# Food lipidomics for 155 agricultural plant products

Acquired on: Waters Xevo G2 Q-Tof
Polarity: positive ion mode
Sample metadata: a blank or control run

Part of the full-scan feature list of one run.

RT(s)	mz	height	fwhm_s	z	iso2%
300	129.101	2.6e2	3	-	-
300	688.483	2.1e2	2	-	-
301	714.518	2.4e2	4	-	-
301	265.138	1.8e2	3	-	-
301	737.500	3.1e2	5	-	-
301	197.001	2.5e2	4	-	-
302	685.414	3.0e2	4	-	-
302	701.410	2.8e2	3	-	-
302	696.508	2.1e2	4	-	-
302	167.026	1.4e2	4	-	-
303	682.496	4.6e2	6	-	-
303	754.520	2.6e2	3	-	-
303	701.428	2.4e2	3	-	-
303	724.535	2.2e2	4	-	-
303	199.169	1.6e2	3	-	-
303	683.482	1.4e2	3	-	-
303	339.345	1.4e2	6	-	-
303	283.184	1.2e2	3	-	-
303	751.511	3.4e2	4	-	-
303	738.514	2.6e2	2	-	-
303	228.199	1.9e2	4	-	-
304	372.095	2.1e2	5	-	-
304	209.080	2.4e2	4	-	-
304	328.320	2.0e2	4	-	-
304	712.490	1.7e2	3	-	-
304	251.124	1.6e2	3	-	-
305	149.021	2.9e2	3	-	-
305	130.048	1.5e2	6	-	-
307	652.637	2.3e2	5	-	-
308	587.556	3.8e2	3	-	-
308	392.283	3.4e2	3	-	-
308	638.628	2.0e2	5	-	-
308	714.528	1.3e2	5	-	-
308	338.344	3.2e2	5	-	-
308	690.509	2.5e2	7	-	-
308	610.623	2.3e2	5	-	-
308	187.129	1.3e2	5	-	-
309	715.510	2.9e2	4	-	-
309	596.600	2.0e2	6	-	-
310	279.092	2.1e2	9	-	-
310	392.290	4.9e2	8	-	-
311	714.502	2.9e2	2	-	-
311	688.488	1.3e2	6	-	-
311	207.160	3.6e2	7	-	-
311	198.156	2.5e2	3	-	-
311	251.126	2.8e2	3	-	-
311	150.030	1.5e2	4	-	-
311	237.181	1.2e2	1	-	-
311	187.126	1.6e2	2	-	-
312	217.109	1.5e2	2	-	-
312	129.104	2.5e2	7	-	-
312	714.597	2.1e2	1	-	-
312	219.174	4.7e2	2	-	-
312	199.170	3.2e2	4	-	-
312	413.257	1.8e2	3	-	-
312	895.559	1.4e2	2	-	-
312	153.132	1.2e2	2	-	-
313	207.156	4.4e2	2	-	-
313	279.160	3.4e2	2	-	-
313	328.311	1.6e2	3	-	-
313	209.081	2.6e2	2	-	-
314	239.158	2.0e2	2	-	-
314	219.178	1.6e2	2	-	-
314	371.316	1.5e2	4	-	-
314	234.057	1.4e2	3	-	-
314	182.986	2.8e2	2	-	-
315	138.065	1.4e2	2	-	-
315	715.504	2.3e2	2	-	-
315	894.517	3.8e2	3	-	-
315	211.135	1.7e2	3	-	-
315	156.113	2.8e2	3	-	-
315	139.123	2.6e2	1	-	-
315	141.095	2.1e2	2	-	-
315	188.198	1.6e2	2	-	-
316	167.035	4.3e2	5	-	-
316	280.162	1.5e2	1	-	-
316	169.126	1.6e2	1	-	-
316	413.256	2.7e2	3	-	-
316	139.048	2.5e2	3	-	-
316	139.127	1.8e2	2	-	-
317	219.173	1.8e2	2	-	-
317	279.161	3.9e2	3	-	-
317	892.550	2.1e2	3	-	-
318	207.150	1.4e2	3	-	-
318	167.032	4.8e2	5	-	-
318	279.148	4.0e2	2	-	-
318	182.985	1.2e2	2	-	-
318	688.507	1.8e2	2	-	-
318	207.174	1.3e2	2	-	-
318	591.491	1.3e2	3	-	-
319	125.109	1.3e2	2	-	-
319	712.500	3.9e2	2	-	-
319	893.519	3.8e2	2	-	-
319	710.462	1.8e2	3	-	-
319	279.172	2.6e2	3	-	-
319	293.213	2.0e2	2	-	-
319	140.994	1.4e2	3	-	-
320	198.159	2.3e2	1	-	-
320	118.087	1.5e2	3	-	-
320	183.147	1.4e2	2	-	-
